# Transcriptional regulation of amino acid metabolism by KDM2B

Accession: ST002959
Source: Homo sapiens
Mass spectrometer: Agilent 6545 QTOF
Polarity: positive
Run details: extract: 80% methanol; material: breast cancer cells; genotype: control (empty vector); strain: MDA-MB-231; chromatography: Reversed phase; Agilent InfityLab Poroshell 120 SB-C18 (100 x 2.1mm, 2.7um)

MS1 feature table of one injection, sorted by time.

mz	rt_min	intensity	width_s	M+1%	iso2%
758.573	8.40	2.5e5	4	53	-
759.373	8.40	2.3e5	4	-	-
332.322	8.42	9.3e5	93	34	-
684.783	8.42	6.9e5	4	72	-
111.080	8.42	2.8e5	44	-	-
692.781	8.42	2.6e5	4	49	-
657.730	8.42	2.0e5	3	72	-
249.494	8.43	6.6e5	81	-	-
292.175	8.43	2.4e5	49	-	-
249.243	8.45	8.8e5	89	27	-
276.143	8.45	8.8e5	11	15	-
304.174	8.45	8.0e5	14	15	-
290.196	8.45	5.0e5	23	14	-
157.086	8.45	1.7e5	11	-	-
158.117	8.46	5.7e5	5	-	-
192.123	8.46	4.1e5	6	-	-
203.127	8.48	2.6e5	6	-	-
86.097	8.48	2.4e5	8	-	-
266.101	8.48	1.8e5	9	-	-
549.529	8.48	1.7e5	4	87	-
139.111	8.48	1.6e5	9	-	-
189.112	8.48	1.6e5	8	-	-
460.120	8.49	2.7e5	4	24	-
201.112	8.49	2.1e5	22	-	-
549.780	8.49	1.9e5	4	33	-
778.824	8.50	1.9e5	4	93	-
128.107	8.53	5.4e5	28	-	-
359.228	8.56	9.7e5	4	-	-
109.101	8.56	7.3e5	5	-	-
331.988	8.57	1.4e6	91	-	-
549.312	8.57	2.3e5	5	63	-
299.625	8.57	2.3e5	34	-	-
325.207	8.57	1.7e5	4	-	-
276.180	8.58	3.1e5	7	-	-
332.206	8.59	5.0e5	13	17	-
336.201	8.59	2.7e5	15	20	-
277.118	8.59	2.0e5	4	-	-
406.242	8.61	2.3e5	14	25	-
360.238	8.62	3.7e5	8	21	-
288.180	8.62	2.4e5	8	-	-
434.275	8.62	1.9e5	15	31	-
113.096	8.64	2.0e5	4	-	-
534.311	8.64	1.8e5	4	21	-
530.263	8.65	3.4e5	4	90	-
794.890	8.65	2.8e5	4	103	-
564.340	8.65	2.0e5	4	25	-
503.305	8.67	4.9e5	4	28	-
549.911	8.67	2.8e5	6	-	-
155.070	8.67	2.6e5	4	-	-
366.176	8.67	2.2e5	4	16	-
190.107	8.67	2.2e5	6	-	-
548.364	8.67	2.1e5	4	30	-
550.113	8.67	2.0e5	6	-	-
687.139	8.67	1.8e5	6	54	-
232.154	8.68	4.0e5	28	-	-
458.428	8.68	2.0e5	6	42	-
287.125	8.68	1.8e5	5	-	-
350.206	8.68	1.6e5	3	22	-
86.060	8.71	2.7e5	38	-	-
114.091	8.71	2.6e5	9	-	-
320.206	8.71	2.2e5	41	-	-
570.541	8.71	1.6e5	4	-	-
373.244	8.73	8.3e5	4	-	-
761.194	8.73	2.8e5	4	36	18
160.005	8.73	2.3e5	83	-	-
382.097	8.73	2.2e5	5	39	-
120.081	8.73	2.2e5	4	-	-
283.164	8.73	2.0e5	3	-	-
595.802	8.74	3.3e5	4	42	-
595.551	8.74	2.9e5	4	75	-
793.733	8.74	1.9e5	4	123	-
127.039	8.75	2.4e5	30	-	-
316.175	8.75	1.6e5	6	-	-
246.169	8.76	7.2e5	11	13	-
274.200	8.76	6.7e5	11	13	-
229.143	8.76	2.4e5	11	-	-
276.143	8.77	5.8e5	14	13	-
366.175	8.77	4.1e5	4	14	-
157.133	8.77	1.9e5	26	-	-
481.174	8.77	1.7e5	4	25	-
659.654	8.80	4.0e5	4	109	-
664.985	8.80	2.0e5	4	92	-
160.042	8.81	1.0e6	4	-	-
335.105	8.81	9.9e5	4	16	-
380.163	8.81	7.6e5	5	-	-
143.106	8.81	3.3e5	7	-	-
215.127	8.82	1.7e5	41	-	-
272.131	8.85	4.5e5	4	25	-
97.065	8.85	3.2e5	248	-	-
409.143	8.85	2.0e5	4	19	34
366.202	8.86	3.2e5	4	17	-
167.022	8.86	2.4e5	70	-	-
583.558	8.87	3.9e5	5	44	-
583.307	8.87	3.1e5	5	92	-
777.409	8.87	2.0e5	5	128	-
346.185	8.88	1.9e5	11	-	-
587.558	8.88	1.6e5	4	-	-
284.665	8.89	1.5e6	4	31	-
568.324	8.89	2.8e5	4	42	-
390.211	8.89	2.4e5	27	-	-
418.242	8.89	1.8e5	21	-	-
260.185	8.91	3.3e5	27	-	-
460.120	8.91	3.0e5	6	21	-
240.007	8.91	2.1e5	4	-	-
830.442	8.94	5.0e5	5	138	-
360.237	8.94	2.0e5	11	-	-
101.060	8.94	1.7e5	4	-	-
660.032	8.95	2.3e5	4	96	-
330.191	8.95	2.2e5	95	18	-
259.238	8.97	2.2e5	5	28	-
130.159	8.97	2.0e5	114	-	-
341.319	8.97	1.6e5	27	-	-
258.169	8.98	4.8e5	7	-	-
547.331	8.98	2.4e5	5	27	-
276.126	8.99	4.3e5	4	14	-
303.227	8.99	2.1e5	5	-	-
205.003	9.00	3.5e5	303	-	-
474.745	9.01	5.3e5	4	64	-
194.117	9.01	4.7e5	344	-	-
182.023	9.01	4.0e5	293	-	-
644.797	9.01	2.8e5	4	61	-
838.427	9.01	2.8e5	5	73	-
838.174	9.01	2.1e5	4	148	-
336.201	9.02	3.7e5	9	-	-
481.212	9.02	3.1e5	4	25	-
274.164	9.02	2.1e5	105	-	-
107.052	9.04	5.1e5	4	-	-
364.232	9.04	3.5e5	9	23	-
121.068	9.04	3.2e5	5	-	-
774.636	9.04	2.0e5	4	50	-
381.110	9.05	2.6e5	6	19	-
334.185	9.08	4.8e5	17	16	-
362.216	9.08	4.3e5	16	19	-
204.101	9.08	2.4e5	4	-	-
369.234	9.08	2.0e5	4	-	-
536.308	9.08	1.8e5	4	34	-
352.232	9.11	3.3e5	11	17	-
699.357	9.11	2.4e5	5	65	-
360.200	9.11	2.0e5	15	-	-
324.201	9.11	1.9e5	10	-	-
714.323	9.11	1.7e5	5	70	-
209.200	9.12	2.7e5	6	13	-
466.573	9.12	2.2e5	5	72	-
245.137	9.12	2.1e5	4	-	-
291.115	9.13	9.2e5	5	-	-
257.091	9.14	2.7e5	5	-	-
288.195	9.15	2.6e5	44	28	-
344.254	9.15	2.4e5	3	-	-
250.128	9.15	1.8e5	10	-	-
320.206	9.15	1.6e5	6	-	-
182.985	9.15	1.6e5	70	-	-
190.180	9.17	1.2e6	6	9	-
277.197	9.17	5.7e5	5	-	-
114.091	9.17	3.0e5	22	-	-
810.156	9.17	2.3e5	3	-	-
188.132	9.17	2.1e5	3	-	-
346.186	9.17	2.1e5	6	-	-
562.249	9.17	1.7e5	4	67	-
129.091	9.17	1.6e5	105	-	-
720.373	9.18	1.2e6	4	131	-
278.193	9.18	1.1e6	5	11	-
189.129	9.18	1.0e6	5	-	-
276.064	9.18	8.3e5	5	-	-
107.086	9.18	7.6e5	5	12	-
81.070	9.18	7.1e5	5	12	-
245.047	9.18	6.2e5	5	-	-
261.100	9.18	4.9e5	5	-	-
229.074	9.18	4.1e5	5	-	-
94.042	9.18	3.1e5	5	-	-
292.209	9.18	1.7e5	3	-	-
1080.058	9.18	1.7e5	3	102	-
233.190	9.19	5.7e5	5	-	-
351.191	9.19	2.7e5	6	-	-
236.149	9.19	1.9e5	15	-	-
248.202	9.19	1.9e5	3	-	-
157.085	9.20	1.6e5	5	-	-
515.168	9.21	4.6e5	6	23	-
809.081	9.21	2.5e5	4	105	-
215.070	9.22	4.2e5	8	-	-
426.169	9.24	3.2e5	6	17	-
303.227	9.24	2.0e5	6	-	-
702.621	9.25	3.8e5	6	-	-
702.370	9.25	2.8e5	5	83	-
562.298	9.26	3.7e5	5	-	-
562.498	9.26	2.9e5	7	-	-
453.343	9.26	2.6e5	5	28	-
761.194	9.27	6.0e5	5	36	16
381.601	9.27	4.1e5	5	-	-
562.098	9.27	2.3e5	6	-	-
313.208	9.28	1.3e6	4	28	-
304.695	9.28	3.5e5	4	26	-
591.358	9.28	1.7e5	4	41	-
745.713	9.30	7.1e5	5	126	-
729.353	9.30	1.9e5	4	74	-
103.076	9.31	1.0e6	127	-	-
222.206	9.31	3.0e5	5	-	-
513.795	9.31	1.6e5	3	35	-
321.598	9.32	8.1e5	16	32	-
290.597	9.32	2.7e5	10	52	-
262.200	9.33	3.0e5	6	-	-
